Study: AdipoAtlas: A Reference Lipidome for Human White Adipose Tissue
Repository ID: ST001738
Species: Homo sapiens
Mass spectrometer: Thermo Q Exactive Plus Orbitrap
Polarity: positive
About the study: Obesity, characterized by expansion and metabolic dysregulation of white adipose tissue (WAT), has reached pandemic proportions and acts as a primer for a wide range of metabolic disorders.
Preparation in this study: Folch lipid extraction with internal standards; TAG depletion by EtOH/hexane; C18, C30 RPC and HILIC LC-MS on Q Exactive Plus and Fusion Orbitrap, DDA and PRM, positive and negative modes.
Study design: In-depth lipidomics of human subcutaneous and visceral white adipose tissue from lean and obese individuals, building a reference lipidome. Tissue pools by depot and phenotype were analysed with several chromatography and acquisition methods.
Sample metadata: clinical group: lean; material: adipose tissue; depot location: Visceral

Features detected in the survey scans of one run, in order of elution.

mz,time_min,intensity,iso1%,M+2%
140.105,0.99,1.5e6,-,-
525.289,0.99,1.5e6,-,-
407.189,0.99,1.5e6,-,-
609.309,0.99,1.5e6,-,-
591.848,0.99,1.5e6,-,-
780.458,0.99,1.4e6,35,-
481.262,0.99,1.4e6,-,-
530.281,0.99,1.3e6,-,-
509.312,0.99,1.3e6,54,-
569.315,0.99,1.3e6,-,-
459.769,0.99,1.1e6,-,-
574.307,0.99,1.1e6,-,-
653.335,0.99,1.1e6,-,-
359.713,0.99,1.0e6,-,-
451.215,0.99,1.0e6,-,-
337.700,0.99,1.0e6,-,-
461.745,0.99,9.7e5,-,-
383.214,0.99,9.4e5,-,-
427.240,0.99,9.2e5,-,-
613.341,0.99,8.4e5,-,-
441.755,0.99,7.7e5,-,-
477.270,0.99,7.6e5,-,-
495.241,0.99,6.8e5,-,-
553.830,0.99,6.3e5,-,-
548.292,0.99,6.3e5,-,-
508.857,0.99,6.0e5,-,-
824.484,0.99,5.9e5,-,-
270.155,1.00,4.1e6,-,-
384.223,1.00,3.8e6,-,-
253.128,1.00,3.4e6,-,-
401.262,1.00,3.4e6,-,-
736.432,1.00,3.1e6,30,-
487.299,1.00,2.7e6,-,-
272.186,1.00,2.5e6,-,-
228.121,1.00,2.3e6,-,-
578.338,1.00,1.8e6,35,-
345.152,1.00,1.8e6,-,-
622.365,1.00,1.5e6,-,-
696.438,1.00,1.5e6,-,-
484.304,1.00,1.5e6,-,-
679.398,1.00,1.3e6,-,-
102.128,1.00,1.0e6,-,-
618.333,1.00,9.7e5,-,-
189.052,1.00,9.6e5,-,-
599.390,1.00,9.4e5,-,-
662.359,1.00,8.2e5,-,-
177.112,1.00,8.2e5,-,-
451.252,1.00,7.0e5,-,-
171.063,1.00,6.8e5,-,-
270.978,1.00,6.7e5,-,-
341.181,1.00,6.6e5,-,-
532.316,1.00,6.5e5,-,-
194.117,1.00,6.3e5,-,-
488.270,1.00,6.3e5,-,-
636.344,1.00,6.1e5,-,-
212.149,1.01,3.1e6,-,-
218.139,1.01,2.3e6,-,-
416.249,1.01,2.2e6,-,-
297.154,1.01,1.9e6,-,-
340.197,1.01,1.6e6,-,-
323.170,1.01,9.8e5,-,-
467.301,1.01,8.2e5,-,-
362.210,1.01,6.7e5,-,-
444.244,1.01,5.9e5,-,-
360.238,1.01,5.9e5,-,-
100.113,1.01,5.6e5,-,-
268.106,1.01,5.0e6,18,-
335.223,1.01,4.7e6,-,-
114.067,1.01,3.5e6,-,-
372.223,1.01,2.8e6,-,-
201.073,1.01,2.2e6,-,-
317.215,1.01,1.9e6,-,-
104.107,1.01,1.4e6,-,-
486.255,1.01,1.3e6,-,-
348.722,1.01,1.2e6,-,-
460.276,1.01,1.2e6,-,-
315.184,1.01,1.2e6,-,-
226.129,1.01,1.1e6,-,-
442.228,1.01,1.0e6,-,-
300.700,1.01,9.7e5,-,-
504.302,1.01,9.4e5,-,-
162.112,1.01,9.4e5,-,-
138.091,1.01,9.3e5,-,-
129.102,1.01,9.0e5,-,-
485.359,1.01,8.8e5,-,-
445.790,1.01,8.7e5,-,-
370.735,1.01,7.5e5,-,-
152.101,1.01,5.8e5,-,-
149.129,1.02,4.4e6,-,-
243.183,1.02,3.2e6,34,-
245.100,1.02,2.2e6,-,-
150.104,1.02,1.6e6,-,-
289.126,1.02,1.5e6,-,-
257.100,1.02,1.4e6,-,-
298.150,1.02,1.3e6,-,-
116.144,1.02,1.1e6,-,-
342.176,1.02,9.7e5,-,-
333.152,1.02,8.6e5,-,-
386.202,1.02,7.2e5,-,-
303.105,1.02,6.8e5,-,-
197.079,1.02,6.3e5,-,-
179.965,1.03,5.2e6,-,-
204.123,1.03,1.5e6,-,-
216.946,1.03,1.2e6,-,-
342.212,1.03,1.2e6,-,-
244.198,1.03,8.4e5,-,-
106.087,1.03,7.9e5,-,-
529.400,1.04,2.2e6,36,-
135.003,1.04,1.4e6,-,-
191.091,1.04,9.1e5,-,-
209.946,1.04,7.1e5,-,-
279.144,1.04,6.6e5,-,-
398.202,1.04,5.9e5,-,-
348.210,1.05,2.8e6,23,-
181.963,1.05,2.3e6,-,-
249.225,1.05,1.4e6,-,-
170.190,1.05,1.1e6,-,-
367.196,1.05,9.0e5,-,-
224.121,1.05,8.1e5,-,-
328.197,1.06,3.3e6,-,-
214.948,1.06,3.2e6,-,-
168.123,1.07,3.7e6,-,-
196.126,1.07,3.4e6,-,-
209.102,1.07,2.4e6,-,-
254.123,1.07,7.8e5,-,-
179.091,1.08,4.4e6,-,-
284.170,1.08,4.1e6,15,-
240.144,1.08,3.1e6,13,-
254.090,1.08,3.0e6,13,-
196.118,1.08,2.4e6,-,-
209.138,1.08,1.6e6,-,-
122.097,1.08,6.5e5,-,-
296.170,1.08,5.3e6,12,-
235.181,1.08,5.0e6,17,-
157.084,1.08,3.3e6,-,-
117.055,1.08,2.2e6,-,-
267.144,1.08,1.4e6,-,-
130.159,1.08,8.9e5,-,-
298.186,1.08,8.8e5,-,-
206.139,1.08,8.3e5,-,-
193.107,1.08,8.3e5,-,-
165.112,1.08,7.0e5,-,-
130.086,1.08,6.8e5,-,-
270.191,1.08,6.5e5,-,-
210.134,1.08,5.8e5,-,-
133.134,1.09,4.8e6,-,-
134.079,1.09,3.1e6,-,-
232.108,1.09,3.1e6,15,-
430.244,1.09,2.3e6,26,-
215.125,1.09,2.1e6,-,-
252.144,1.09,1.6e6,-,-
186.113,1.09,1.4e6,-,-
357.214,1.09,1.1e6,47,-
340.259,1.09,1.0e6,-,-
211.094,1.09,1.0e6,-,-
283.151,1.09,9.6e5,-,-
253.105,1.09,9.5e5,-,-
227.175,1.09,9.3e5,-,-
135.102,1.09,7.8e5,-,-
128.046,1.09,7.6e5,-,-
254.160,1.09,7.5e5,-,-
237.110,1.09,6.8e5,-,-
183.100,1.09,6.6e5,-,-
268.139,1.09,6.5e5,-,-
226.165,1.09,6.1e5,-,-
107.071,1.09,5.8e5,-,-
195.088,1.10,1.6e6,-,-
275.212,1.10,1.4e6,20,-
223.094,1.10,9.2e5,-,-
235.118,1.10,8.5e5,-,-
237.133,1.10,7.8e5,-,-
116.071,1.10,7.7e5,-,-
268.175,1.10,6.0e5,-,-
218.129,1.11,2.8e6,16,-
225.110,1.11,2.3e6,-,-
356.228,1.11,6.9e5,-,-
253.141,1.11,6.8e5,-,-
267.996,1.12,2.9e6,-,-
193.144,1.12,2.4e6,12,-
269.995,1.12,1.3e6,-,-
173.049,1.12,7.0e5,-,-
255.120,1.12,6.9e5,-,-
117.091,1.12,6.2e5,-,-
295.175,1.12,6.2e5,-,-
227.128,1.12,6.1e5,-,-
309.167,1.12,5.9e5,-,-
282.155,1.12,5.9e5,-,-
312.202,1.13,3.6e6,17,-
267.120,1.13,9.1e5,-,-
304.978,1.13,8.7e5,-,-
112.087,1.13,8.6e5,-,-
244.154,1.13,6.9e5,-,-
295.151,1.13,6.5e5,-,-
239.125,1.13,5.8e5,-,-
302.979,1.14,2.0e6,-,-
241.068,1.14,1.5e6,-,-
155.118,1.14,1.2e6,-,-
157.086,1.14,9.4e5,-,-
162.076,1.14,7.7e5,-,-
269.136,1.14,6.4e5,-,-
